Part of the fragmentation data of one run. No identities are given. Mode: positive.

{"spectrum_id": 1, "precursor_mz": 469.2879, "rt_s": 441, "ions": [[107.085, 1000], [111.116, 690], [131.037, 896], [135.117, 724], [173.142, 827], [249.145, 827], [261.110, 759], [267.175, 690], [292.185, 690], [326.820, 655], [365.121, 655], [422.353, 483], [464.947, 724], [467.406, 724]]}

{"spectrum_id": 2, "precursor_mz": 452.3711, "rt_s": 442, "ions": [[133.084, 195], [134.088, 31], [155.173, 34], [177.107, 111], [195.118, 29], [221.135, 42], [239.146, 281], [240.151, 54], [241.249, 80], [285.277, 75], [286.283, 43], [435.366, 1000], [436.368, 294], [437.369, 68]]}

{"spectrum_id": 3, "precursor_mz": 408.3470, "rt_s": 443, "ions": [[113.129, 42], [133.083, 182], [175.014, 50], [177.109, 141], [195.121, 347], [196.118, 62], [197.223, 78], [251.044, 353], [285.278, 100], [365.138, 66], [391.338, 1000], [392.342, 329], [393.352, 81], [404.319, 44]]}

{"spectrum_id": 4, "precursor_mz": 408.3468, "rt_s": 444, "ions": [[133.084, 269], [152.062, 94], [153.068, 57], [177.113, 71], [177.158, 57], [195.122, 393], [221.128, 55], [233.036, 67], [251.046, 646], [252.046, 74], [285.280, 64], [286.277, 87], [391.339, 1000], [392.344, 214]]}

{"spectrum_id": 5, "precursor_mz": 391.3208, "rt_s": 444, "ions": [[95.050, 71], [152.061, 88], [153.074, 197], [177.109, 75], [195.122, 176], [196.124, 81], [250.160, 68], [251.044, 1000], [252.043, 190], [285.267, 71], [329.821, 75], [345.086, 71], [375.209, 88], [377.323, 71]]}

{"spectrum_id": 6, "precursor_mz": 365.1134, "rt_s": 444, "ions": [[90.058, 92], [105.034, 92], [107.964, 108], [133.084, 192], [151.096, 1000], [161.103, 104], [161.136, 92], [195.128, 88], [201.044, 104], [243.095, 112], [259.253, 92], [278.886, 100], [347.314, 424], [348.315, 152]]}

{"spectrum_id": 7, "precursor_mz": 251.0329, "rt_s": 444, "ions": [[109.061, 591], [152.058, 1000], [153.067, 863], [168.056, 364], [171.079, 432], [196.068, 477], [202.985, 455], [209.057, 432], [217.146, 455], [221.013, 432], [227.080, 545], [229.068, 500], [233.030, 954]]}

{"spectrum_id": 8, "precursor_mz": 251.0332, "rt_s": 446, "ions": [[95.046, 453], [98.984, 472], [152.060, 906], [153.062, 1000], [187.179, 509], [222.956, 415], [233.037, 736], [234.039, 321]]}

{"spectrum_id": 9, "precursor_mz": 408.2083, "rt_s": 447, "ions": [[152.060, 50], [168.061, 38], [170.074, 30], [171.111, 30], [175.012, 51], [215.020, 53], [217.087, 35], [233.034, 105], [251.045, 1000], [252.048, 156], [269.057, 42], [270.059, 29], [365.142, 45], [391.200, 41]]}

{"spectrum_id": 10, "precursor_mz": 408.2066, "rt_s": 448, "ions": [[152.060, 116], [153.069, 35], [168.052, 22], [175.018, 37], [215.028, 44], [227.065, 29], [233.033, 73], [251.045, 1000], [252.047, 214], [269.052, 26], [366.131, 30], [405.811, 24]]}

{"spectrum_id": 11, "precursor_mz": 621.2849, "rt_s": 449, "ions": [[101.056, 118], [105.032, 118], [121.062, 141], [146.106, 159], [177.089, 529], [207.018, 124], [233.077, 1000], [313.266, 118], [337.126, 135], [399.166, 218], [417.191, 282], [481.164, 124], [500.741, 253], [526.267, 129]]}

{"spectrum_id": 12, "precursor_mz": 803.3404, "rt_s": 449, "ions": [[111.045, 49], [181.034, 53], [216.750, 60], [223.131, 56], [251.042, 136], [252.050, 131], [273.031, 53], [330.258, 56], [339.953, 58], [366.138, 87], [392.203, 125], [413.182, 1000], [414.183, 240], [559.298, 51]]}

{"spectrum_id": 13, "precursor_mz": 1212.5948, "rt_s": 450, "ions": [[129.054, 232], [177.089, 671], [183.100, 207], [201.110, 1000], [255.157, 345], [273.169, 271], [377.194, 602], [383.204, 229], [401.214, 911], [402.224, 174], [577.293, 179], [745.337, 168], [799.390, 171], [945.449, 182]]}

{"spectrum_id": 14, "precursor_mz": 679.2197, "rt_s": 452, "ions": [[175.128, 27], [337.103, 571], [338.106, 142], [339.110, 37], [365.084, 44], [365.134, 1000], [365.187, 22], [366.135, 300], [367.143, 44], [381.122, 27], [395.243, 21], [413.865, 21], [634.414, 21], [637.074, 21]]}

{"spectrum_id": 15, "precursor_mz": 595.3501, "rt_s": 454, "ions": [[105.040, 896], [141.110, 1000], [177.089, 965], [189.044, 655], [203.053, 655], [226.942, 655], [236.178, 690], [314.298, 862], [341.267, 1000], [359.232, 724], [369.243, 862], [510.317, 896], [515.297, 793], [565.314, 690]]}

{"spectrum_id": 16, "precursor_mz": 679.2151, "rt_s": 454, "ions": [[105.030, 54], [125.091, 29], [202.116, 26], [230.020, 35], [279.058, 28], [337.103, 667], [338.104, 142], [365.037, 34], [365.133, 1000], [366.138, 184], [367.144, 59], [425.366, 28], [444.106, 31], [502.095, 35]]}

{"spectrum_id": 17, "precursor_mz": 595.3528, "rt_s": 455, "ions": [[91.050, 862], [108.087, 1000], [177.088, 1000], [251.173, 793], [265.157, 965], [317.903, 724], [341.274, 793], [379.312, 758], [400.073, 965], [449.241, 758], [527.870, 758], [589.897, 931], [593.360, 828], [593.398, 897]]}

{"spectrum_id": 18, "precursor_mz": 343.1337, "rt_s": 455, "ions": [[105.033, 350], [145.058, 55], [163.001, 50], [163.073, 1000], [164.078, 150], [281.071, 50], [340.291, 43]]}

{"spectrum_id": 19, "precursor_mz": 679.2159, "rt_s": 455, "ions": [[151.148, 23], [269.712, 21], [337.102, 435], [338.107, 142], [365.134, 1000], [366.135, 130], [367.138, 27], [589.941, 26], [601.309, 22], [608.321, 20]]}

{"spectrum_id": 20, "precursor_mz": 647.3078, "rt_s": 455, "ions": [[142.937, 79], [145.094, 83], [171.113, 79], [199.963, 79], [276.183, 87], [287.137, 83], [337.101, 1000], [338.101, 91], [338.149, 95], [347.251, 83], [378.202, 99], [395.319, 87], [527.390, 95], [528.381, 83]]}

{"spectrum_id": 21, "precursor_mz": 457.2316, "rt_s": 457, "ions": [[103.020, 617], [112.080, 647], [135.039, 676], [175.021, 647], [179.095, 617], [179.180, 588], [291.995, 588], [319.130, 617], [344.127, 706], [391.985, 617], [413.182, 735], [415.282, 1000], [416.056, 735], [455.218, 764]]}

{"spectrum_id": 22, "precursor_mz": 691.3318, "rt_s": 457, "ions": [[117.092, 188], [142.936, 367], [160.949, 214], [219.060, 205], [232.902, 205], [239.084, 350], [353.215, 205], [365.130, 231], [378.198, 214], [571.411, 1000], [572.416, 282], [611.468, 222], [612.475, 214], [675.380, 205]]}

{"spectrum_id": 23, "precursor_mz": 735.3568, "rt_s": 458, "ions": [[177.091, 194], [267.155, 163], [352.218, 178], [393.254, 171], [397.183, 171], [414.181, 186], [437.062, 163], [615.443, 1000], [616.455, 287], [616.922, 171], [633.454, 186], [634.461, 388], [635.456, 504], [733.491, 202]]}

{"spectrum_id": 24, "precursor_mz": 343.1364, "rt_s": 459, "ions": [[105.065, 540], [106.072, 59], [107.070, 56], [123.117, 56], [163.124, 1000], [164.127, 107], [165.134, 62], [165.198, 65], [296.289, 65], [309.271, 59], [310.303, 65], [325.268, 65], [327.184, 53], [341.198, 65]]}

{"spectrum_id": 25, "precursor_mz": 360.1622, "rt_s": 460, "ions": [[105.065, 325], [143.875, 29], [151.143, 20], [163.125, 1000], [164.129, 186], [191.117, 29], [322.320, 27], [341.386, 37]]}

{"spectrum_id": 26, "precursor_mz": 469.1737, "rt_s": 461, "ions": [[105.098, 601], [123.121, 222], [177.201, 1000], [178.210, 187], [239.209, 241], [241.226, 276], [257.226, 291], [275.253, 581], [361.322, 576], [379.343, 463], [385.357, 163], [408.934, 217], [439.438, 167], [443.130, 153]]}

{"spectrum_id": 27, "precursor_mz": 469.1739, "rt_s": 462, "ions": [[105.097, 742], [111.112, 194], [123.122, 452], [163.211, 202], [177.201, 1000], [183.214, 403], [257.232, 524], [259.249, 298], [275.249, 323], [377.430, 315], [379.344, 685], [440.436, 234], [449.661, 218], [466.664, 274]]}

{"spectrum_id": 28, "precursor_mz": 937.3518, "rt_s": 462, "ions": [[177.209, 1000], [254.200, 955], [510.065, 909], [548.613, 909], [673.994, 909], [907.368, 864], [921.827, 864]]}

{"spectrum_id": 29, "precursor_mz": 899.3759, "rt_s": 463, "ions": [[105.064, 322], [177.146, 1000], [178.147, 292], [201.174, 129], [365.248, 115], [377.312, 932], [378.318, 139], [379.316, 102], [505.392, 102], [577.482, 414], [578.480, 268], [579.484, 92], [705.568, 281], [778.644, 142]]}

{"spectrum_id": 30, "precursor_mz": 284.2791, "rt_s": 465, "ions": [[107.084, 232], [111.078, 284], [125.134, 232], [135.112, 410], [136.126, 253], [139.110, 347], [141.073, 253], [150.142, 263], [164.156, 232], [177.163, 253], [184.175, 242], [247.241, 1000], [248.247, 263], [264.999, 305]]}

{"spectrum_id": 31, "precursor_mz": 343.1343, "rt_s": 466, "ions": [[105.030, 340], [106.036, 130], [129.054, 60], [162.900, 75], [163.073, 1000], [164.073, 126], [165.077, 63], [214.855, 60], [263.031, 63], [282.306, 63], [301.078, 63], [314.182, 63], [327.291, 57], [341.157, 75]]}

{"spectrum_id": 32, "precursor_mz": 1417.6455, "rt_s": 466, "ions": [[177.090, 783], [273.172, 457], [377.193, 554], [383.209, 554], [401.217, 1000], [402.225, 424], [455.264, 402], [602.326, 326], [800.250, 359], [841.427, 359], [945.444, 370], [999.511, 348], [1202.619, 337], [1414.747, 478]]}

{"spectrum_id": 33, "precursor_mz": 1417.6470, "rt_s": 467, "ions": [[202.111, 586], [274.183, 634], [275.181, 561], [337.097, 952], [365.136, 1000], [377.203, 586], [402.230, 952], [473.259, 683], [673.408, 610], [713.370, 586], [890.044, 634], [999.473, 830], [1073.451, 586], [1413.774, 659]]}

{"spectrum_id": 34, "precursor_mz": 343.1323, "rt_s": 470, "ions": [[105.032, 394], [106.037, 110], [119.086, 64], [134.089, 64], [163.074, 1000], [164.078, 119], [237.185, 78], [286.144, 61], [299.304, 70], [341.262, 70]]}

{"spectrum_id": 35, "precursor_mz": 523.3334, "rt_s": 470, "ions": [[125.069, 250], [216.110, 232], [228.133, 250], [268.164, 232], [283.165, 407], [284.982, 222], [351.297, 250], [406.749, 241], [463.294, 232], [479.392, 472], [485.374, 269], [497.855, 232], [521.211, 1000], [521.332, 370]]}

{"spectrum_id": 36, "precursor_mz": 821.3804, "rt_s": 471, "ions": [[177.091, 493], [185.131, 333], [365.133, 1000], [423.188, 507], [495.274, 333], [502.978, 333], [578.315, 406], [584.987, 377], [599.286, 536], [600.283, 812], [617.294, 681], [619.302, 362], [654.439, 333], [801.457, 449]]}

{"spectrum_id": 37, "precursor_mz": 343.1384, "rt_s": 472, "ions": [[76.004, 106], [105.032, 651], [163.073, 1000], [164.079, 268], [165.079, 157], [193.997, 81], [221.113, 72], [317.074, 81], [327.089, 55]]}

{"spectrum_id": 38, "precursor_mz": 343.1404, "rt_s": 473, "ions": [[104.871, 49], [105.032, 335], [106.034, 99], [147.081, 53], [163.073, 1000], [164.078, 172], [217.061, 53], [245.222, 46], [303.865, 51], [311.049, 51], [325.072, 56], [327.064, 46], [341.109, 41], [341.262, 73]]}

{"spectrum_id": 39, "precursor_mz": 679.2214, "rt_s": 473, "ions": [[186.967, 28], [199.126, 28], [238.098, 47], [249.911, 33], [253.191, 28], [330.225, 31], [337.103, 695], [338.106, 104], [363.959, 33], [365.132, 1000], [366.138, 401], [367.146, 41], [453.287, 32], [677.474, 31]]}

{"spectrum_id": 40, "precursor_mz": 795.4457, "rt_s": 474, "ions": [[101.057, 400], [185.887, 433], [207.001, 367], [215.120, 550], [284.160, 383], [304.073, 350], [335.139, 367], [337.106, 383], [377.194, 1000], [529.735, 350], [577.307, 850], [578.300, 500], [684.374, 367], [791.958, 417]]}

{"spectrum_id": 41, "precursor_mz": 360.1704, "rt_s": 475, "ions": [[105.032, 503], [106.033, 128], [163.074, 1000], [164.077, 187], [165.077, 124], [174.989, 54], [306.682, 49], [316.689, 49], [348.726, 51]]}

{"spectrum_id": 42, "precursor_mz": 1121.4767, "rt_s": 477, "ions": [[105.030, 458], [177.090, 724], [201.111, 413], [377.196, 395], [545.231, 387], [599.280, 640], [745.337, 1000], [746.341, 467], [747.351, 236], [799.385, 453], [999.488, 395], [1000.496, 324], [1117.574, 649], [1118.581, 409]]}

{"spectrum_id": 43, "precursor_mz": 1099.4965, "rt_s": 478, "ions": [[105.032, 239], [111.042, 87], [177.089, 1000], [178.092, 252], [183.101, 97], [201.110, 186], [255.158, 137], [377.192, 683], [378.196, 227], [577.299, 494], [578.304, 179], [777.404, 272], [778.407, 163], [905.447, 91]]}

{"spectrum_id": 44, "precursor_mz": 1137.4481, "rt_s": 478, "ions": [[178.082, 851], [201.083, 815], [336.969, 741], [409.340, 815], [475.656, 851], [495.347, 741], [571.291, 778], [896.109, 851], [1121.510, 1000], [1123.494, 555], [1123.647, 741], [1132.448, 703]]}

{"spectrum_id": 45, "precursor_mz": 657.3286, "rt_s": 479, "ions": [[105.030, 539], [111.045, 667], [117.092, 616], [137.128, 667], [173.153, 539], [177.089, 872], [259.977, 539], [262.184, 667], [313.146, 590], [313.231, 590], [327.194, 590], [439.885, 564], [514.349, 1000], [572.261, 564]]}

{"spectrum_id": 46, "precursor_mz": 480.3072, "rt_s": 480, "ions": [[105.031, 290], [129.051, 129], [141.117, 83], [177.088, 1000], [178.093, 118], [217.177, 69], [233.072, 60], [239.145, 106], [251.129, 72], [324.810, 57], [337.103, 101], [341.260, 78], [437.162, 72], [463.392, 129]]}

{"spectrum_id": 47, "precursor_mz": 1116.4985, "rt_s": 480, "ions": [[138.096, 160], [165.089, 174], [177.090, 1000], [201.111, 278], [337.107, 201], [377.192, 389], [415.813, 174], [455.262, 167], [545.243, 195], [745.332, 229], [746.346, 278], [799.363, 195], [879.009, 174], [999.486, 222]]}

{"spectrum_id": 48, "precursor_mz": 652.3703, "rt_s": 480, "ions": [[105.031, 78], [111.042, 39], [111.046, 38], [177.088, 336], [178.094, 38], [313.235, 118], [337.103, 1000], [338.104, 194], [339.107, 81], [377.192, 220], [401.218, 36], [513.338, 58], [635.378, 53], [636.382, 36]]}

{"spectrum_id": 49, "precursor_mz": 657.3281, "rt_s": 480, "ions": [[141.113, 688], [177.080, 625], [178.093, 875], [217.078, 750], [227.140, 875], [243.941, 656], [268.981, 750], [337.100, 1000], [365.155, 719], [394.204, 750], [399.186, 656], [447.317, 875], [529.771, 625], [654.397, 656]]}

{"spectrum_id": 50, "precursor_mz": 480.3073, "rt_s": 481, "ions": [[105.031, 174], [112.052, 64], [129.056, 61], [141.111, 107], [177.089, 1000], [178.094, 177], [267.136, 61], [269.208, 75], [341.262, 249], [410.732, 64], [419.787, 61], [463.298, 110], [463.406, 107], [464.393, 72]]}

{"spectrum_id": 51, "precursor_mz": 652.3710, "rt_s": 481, "ions": [[124.951, 40], [129.055, 45], [177.087, 64], [177.123, 40], [235.165, 40], [237.157, 40], [313.232, 68], [337.103, 1000], [338.105, 312], [339.104, 108], [401.210, 56], [402.219, 42], [513.336, 64], [635.385, 59]]}

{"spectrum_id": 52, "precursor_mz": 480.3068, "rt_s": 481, "ions": [[105.033, 108], [106.034, 28], [129.052, 70], [141.110, 39], [141.160, 41], [177.089, 1000], [178.092, 146], [239.142, 41], [269.209, 70], [341.268, 146], [342.264, 22], [349.217, 21], [463.395, 52], [465.298, 21]]}

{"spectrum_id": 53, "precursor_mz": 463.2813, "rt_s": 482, "ions": [[105.032, 160], [123.042, 56], [129.054, 63], [147.063, 56], [163.080, 61], [177.089, 1000], [178.094, 44], [269.223, 53], [341.263, 169], [342.278, 65], [421.350, 53], [447.347, 48], [461.361, 61], [463.278, 61]]}

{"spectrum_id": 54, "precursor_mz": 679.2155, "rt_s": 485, "ions": [[123.124, 38], [243.092, 25], [287.848, 25], [337.102, 597], [338.106, 100], [339.123, 27], [365.134, 1000], [366.137, 364], [367.138, 57], [368.138, 25], [378.279, 28], [537.390, 24], [584.828, 25], [676.543, 25]]}

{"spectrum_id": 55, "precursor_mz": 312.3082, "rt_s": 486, "ions": [[105.031, 232], [125.089, 66], [125.111, 93], [142.947, 66], [149.059, 1000], [150.059, 73], [156.115, 107], [169.992, 66], [200.055, 76], [244.877, 73], [280.176, 100], [290.679, 97], [295.235, 69], [310.258, 86]]}

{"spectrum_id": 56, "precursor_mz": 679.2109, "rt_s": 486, "ions": [[139.079, 33], [167.101, 28], [273.119, 28], [285.176, 27], [306.271, 28], [337.102, 619], [338.105, 88], [365.133, 1000], [365.402, 29], [366.137, 269], [367.139, 70], [391.923, 25], [580.404, 27], [677.460, 28]]}

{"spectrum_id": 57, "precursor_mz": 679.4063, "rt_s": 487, "ions": [[191.120, 24], [269.249, 22], [280.192, 21], [337.102, 499], [338.101, 125], [365.134, 1000], [366.136, 228], [367.138, 58], [368.139, 26], [502.194, 21], [676.432, 21]]}

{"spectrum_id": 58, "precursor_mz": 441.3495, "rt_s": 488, "ions": [[107.085, 174], [109.096, 283], [121.101, 312], [124.119, 319], [128.057, 181], [133.102, 435], [137.131, 181], [149.094, 1000], [151.107, 181], [189.160, 181], [193.123, 174], [201.131, 188], [203.178, 218], [240.189, 246]]}

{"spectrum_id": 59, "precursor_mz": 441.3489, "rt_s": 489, "ions": [[107.085, 704], [109.099, 852], [123.078, 926], [161.090, 926], [197.005, 926], [203.186, 778], [226.951, 963], [227.122, 741], [229.200, 852], [239.144, 889], [337.111, 1000], [381.022, 815], [381.130, 778], [421.373, 741]]}

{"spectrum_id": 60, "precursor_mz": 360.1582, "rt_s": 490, "ions": [[104.863, 37], [105.032, 314], [106.034, 66], [123.041, 32], [133.978, 39], [149.055, 35], [160.012, 37], [163.073, 1000], [164.077, 116], [172.139, 34], [177.113, 39], [358.262, 35]]}

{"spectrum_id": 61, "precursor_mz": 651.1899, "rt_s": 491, "ions": [[111.042, 29], [119.084, 30], [142.116, 29], [147.115, 26], [177.089, 77], [178.094, 28], [255.229, 28], [256.154, 28], [276.130, 29], [337.102, 1000], [338.105, 230], [339.112, 73], [429.233, 28], [649.432, 32]]}

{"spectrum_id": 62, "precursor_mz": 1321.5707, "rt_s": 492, "ions": [[177.090, 504], [183.097, 188], [377.191, 746], [378.198, 236], [745.334, 379], [746.349, 203], [799.381, 391], [945.442, 269], [946.446, 242], [999.499, 206], [1316.673, 379], [1317.677, 1000], [1318.681, 731], [1319.683, 200]]}

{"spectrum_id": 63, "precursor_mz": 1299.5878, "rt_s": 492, "ions": [[105.033, 208], [111.042, 104], [177.088, 1000], [178.095, 94], [201.108, 160], [221.081, 101], [255.157, 109], [377.194, 658], [378.196, 172], [577.299, 322], [777.414, 132], [977.507, 134], [978.518, 223], [1123.567, 101]]}

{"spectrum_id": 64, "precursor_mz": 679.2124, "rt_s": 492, "ions": [[129.054, 25], [173.158, 23], [177.088, 53], [200.005, 23], [337.103, 574], [337.195, 28], [338.104, 140], [339.113, 27], [365.134, 1000], [366.137, 253], [367.134, 66], [377.197, 41], [396.296, 23], [403.069, 22]]}

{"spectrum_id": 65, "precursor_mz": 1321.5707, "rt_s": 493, "ions": [[178.091, 434], [201.114, 313], [337.099, 397], [365.140, 446], [377.192, 940], [378.195, 482], [578.318, 397], [799.377, 518], [945.442, 639], [1000.475, 385], [1316.667, 783], [1317.687, 1000], [1318.693, 867], [1319.702, 759]]}

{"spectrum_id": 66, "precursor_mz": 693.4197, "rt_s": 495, "ions": [[125.094, 759], [210.881, 426], [243.094, 444], [318.198, 444], [337.109, 703], [356.785, 444], [378.256, 500], [381.109, 611], [397.225, 629], [416.233, 444], [417.237, 555], [484.373, 555], [655.467, 1000], [691.427, 611]]}

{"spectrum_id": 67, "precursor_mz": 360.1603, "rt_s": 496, "ions": [[97.100, 35], [105.031, 304], [106.036, 101], [106.065, 27], [145.062, 31], [163.074, 1000], [163.141, 26], [164.077, 148], [357.284, 35]]}

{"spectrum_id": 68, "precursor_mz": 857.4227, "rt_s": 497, "ions": [[101.056, 357], [105.033, 814], [177.088, 357], [201.111, 329], [265.141, 357], [313.239, 400], [337.097, 1000], [345.129, 557], [423.196, 357], [438.293, 357], [513.320, 371], [526.017, 343], [745.335, 529], [853.506, 500]]}

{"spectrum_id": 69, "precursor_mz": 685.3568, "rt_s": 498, "ions": [[105.033, 880], [111.040, 880], [123.078, 880], [175.131, 1000], [184.977, 760], [231.058, 800], [239.090, 840], [323.121, 840], [340.294, 840], [349.202, 920], [355.217, 800], [463.302, 800], [479.315, 840], [655.497, 800]]}

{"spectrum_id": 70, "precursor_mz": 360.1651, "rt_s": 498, "ions": [[105.032, 167], [105.052, 26], [106.036, 48], [107.961, 29], [141.084, 34], [163.074, 1000], [164.078, 125], [165.076, 29], [235.092, 29], [340.738, 39], [345.301, 31]]}

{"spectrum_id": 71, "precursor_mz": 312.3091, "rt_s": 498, "ions": [[95.086, 139], [105.032, 116], [107.961, 116], [139.986, 127], [143.104, 110], [149.057, 1000], [189.127, 110], [214.983, 116], [234.949, 110], [236.179, 121], [297.185, 110], [310.139, 133]]}

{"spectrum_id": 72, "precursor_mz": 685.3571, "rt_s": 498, "ions": [[105.032, 862], [150.023, 758], [177.090, 758], [178.095, 758], [313.271, 793], [324.879, 828], [374.884, 828], [385.241, 897], [430.252, 793], [483.376, 1000], [517.922, 793], [546.239, 897], [681.512, 758], [683.465, 965]]}

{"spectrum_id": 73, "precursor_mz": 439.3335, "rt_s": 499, "ions": [[121.066, 634], [121.101, 561], [137.096, 585], [149.093, 1000], [175.150, 976], [178.077, 585], [221.134, 707], [233.145, 610], [241.206, 585], [251.129, 585], [268.206, 585], [395.350, 561], [421.361, 927], [437.330, 805]]}

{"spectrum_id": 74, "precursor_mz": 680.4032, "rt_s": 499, "ions": [[105.031, 34], [111.043, 29], [177.088, 81], [178.090, 28], [201.111, 28], [337.103, 583], [338.106, 175], [339.106, 27], [341.266, 76], [365.134, 1000], [366.136, 207], [377.196, 56], [663.416, 30], [677.425, 30]]}

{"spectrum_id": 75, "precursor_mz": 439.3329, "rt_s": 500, "ions": [[95.081, 724], [134.086, 690], [141.089, 793], [159.112, 759], [161.098, 793], [169.101, 793], [173.098, 793], [175.108, 724], [185.091, 1000], [304.926, 759], [405.339, 793], [409.352, 724], [421.346, 931], [424.444, 724]]}

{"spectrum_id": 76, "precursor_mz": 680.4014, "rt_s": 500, "ions": [[105.032, 114], [177.089, 325], [178.091, 70], [201.108, 40], [337.102, 555], [338.108, 108], [341.266, 167], [365.134, 1000], [366.137, 292], [367.136, 55], [377.192, 165], [541.367, 48], [542.374, 57], [663.417, 76]]}

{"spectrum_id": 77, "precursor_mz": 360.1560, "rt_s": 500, "ions": [[105.031, 414], [106.035, 47], [163.074, 1000], [164.075, 159], [177.089, 25], [181.050, 27], [316.282, 25]]}

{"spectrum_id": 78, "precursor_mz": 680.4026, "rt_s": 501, "ions": [[105.033, 46], [177.089, 465], [178.090, 51], [337.102, 542], [338.107, 101], [341.265, 248], [342.270, 44], [365.134, 1000], [366.137, 272], [367.142, 60], [377.194, 185], [541.375, 81], [663.407, 152], [664.411, 48]]}

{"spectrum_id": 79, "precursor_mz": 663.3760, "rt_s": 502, "ions": [[105.034, 214], [129.052, 136], [177.088, 1000], [337.102, 105], [341.267, 561], [342.266, 108], [343.265, 84], [365.136, 241], [377.195, 529], [378.199, 257], [387.241, 139], [505.243, 170], [541.369, 118], [599.432, 102]]}

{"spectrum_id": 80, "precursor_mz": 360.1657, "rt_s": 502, "ions": [[105.033, 243], [106.034, 32], [129.986, 36], [163.074, 1000], [164.076, 185], [165.083, 31], [166.090, 33], [209.126, 28], [317.191, 29], [350.704, 28]]}

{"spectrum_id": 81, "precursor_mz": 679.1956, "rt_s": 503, "ions": [[105.033, 37], [107.085, 24], [177.090, 109], [243.094, 24], [269.202, 29], [337.102, 467], [338.103, 88], [341.270, 49], [342.271, 38], [365.134, 1000], [366.136, 213], [367.136, 49], [377.192, 114], [541.371, 54]]}

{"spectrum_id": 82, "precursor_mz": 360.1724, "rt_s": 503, "ions": [[105.032, 243], [107.964, 35], [163.074, 1000], [164.076, 118], [165.074, 37], [309.204, 37], [317.195, 35], [336.888, 42], [342.285, 40]]}

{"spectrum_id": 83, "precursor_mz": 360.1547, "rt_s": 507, "ions": [[104.856, 30], [105.033, 251], [115.003, 31], [163.074, 1000], [163.113, 36], [164.077, 195], [165.081, 61], [223.131, 33], [273.142, 33], [274.263, 33], [316.943, 34]]}

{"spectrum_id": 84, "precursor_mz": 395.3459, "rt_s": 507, "ions": [[105.069, 382], [131.083, 578], [133.098, 422], [145.100, 931], [147.114, 412], [159.114, 480], [161.129, 490], [187.144, 412], [195.123, 402], [213.159, 402], [227.176, 422], [241.191, 471], [289.291, 559], [393.299, 1000]]}

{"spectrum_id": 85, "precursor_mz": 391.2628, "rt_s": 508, "ions": [[97.102, 95], [105.030, 70], [121.030, 117], [149.021, 1000], [149.055, 83], [150.024, 73], [167.031, 260], [168.038, 70], [169.122, 86], [251.044, 127], [252.044, 79], [255.207, 117], [268.955, 70], [377.321, 73]]}

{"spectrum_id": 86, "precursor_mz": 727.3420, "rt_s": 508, "ions": [[265.138, 45], [337.013, 55], [337.103, 1000], [338.106, 413], [339.113, 49], [349.254, 51], [360.169, 49], [365.132, 117], [382.105, 45], [389.200, 51], [413.263, 102], [414.254, 81], [416.231, 47], [436.775, 47]]}

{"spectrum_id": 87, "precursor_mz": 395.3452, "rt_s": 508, "ions": [[105.068, 505], [131.086, 442], [133.101, 853], [145.099, 1000], [147.114, 590], [159.115, 737], [161.128, 642], [177.163, 379], [195.119, 863], [201.159, 463], [241.189, 579], [275.270, 389], [311.267, 421], [393.296, 400]]}

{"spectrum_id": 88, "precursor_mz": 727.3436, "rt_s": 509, "ions": [[134.017, 79], [161.090, 108], [228.094, 95], [261.091, 79], [296.189, 91], [311.923, 83], [328.220, 108], [337.100, 1000], [338.109, 199], [387.245, 95], [442.302, 79], [464.137, 91], [483.940, 79], [724.447, 79]]}

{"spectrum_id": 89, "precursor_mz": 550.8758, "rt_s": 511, "ions": [[173.154, 272], [214.152, 180], [231.191, 228], [277.215, 132], [337.103, 136], [365.128, 132], [539.495, 120], [539.908, 640], [540.416, 280], [540.915, 204], [542.389, 216], [542.899, 260], [548.422, 1000], [548.925, 496]]}

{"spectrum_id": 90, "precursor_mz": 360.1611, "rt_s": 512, "ions": [[93.068, 30], [105.033, 304], [129.986, 41], [149.060, 31], [158.968, 37], [162.955, 30], [163.073, 1000], [164.077, 213], [191.086, 37], [221.113, 30], [223.205, 31], [226.945, 34], [297.919, 40], [308.219, 31]]}

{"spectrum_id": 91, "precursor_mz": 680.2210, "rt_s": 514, "ions": [[117.089, 24], [135.083, 26], [214.159, 32], [239.967, 22], [283.260, 40], [284.266, 36], [311.295, 28], [337.102, 695], [338.104, 169], [351.207, 24], [365.134, 1000], [366.137, 231], [367.139, 54], [677.440, 39]]}

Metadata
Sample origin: Homo sapiens
Instrument: maXis
Material: skin swab
Title: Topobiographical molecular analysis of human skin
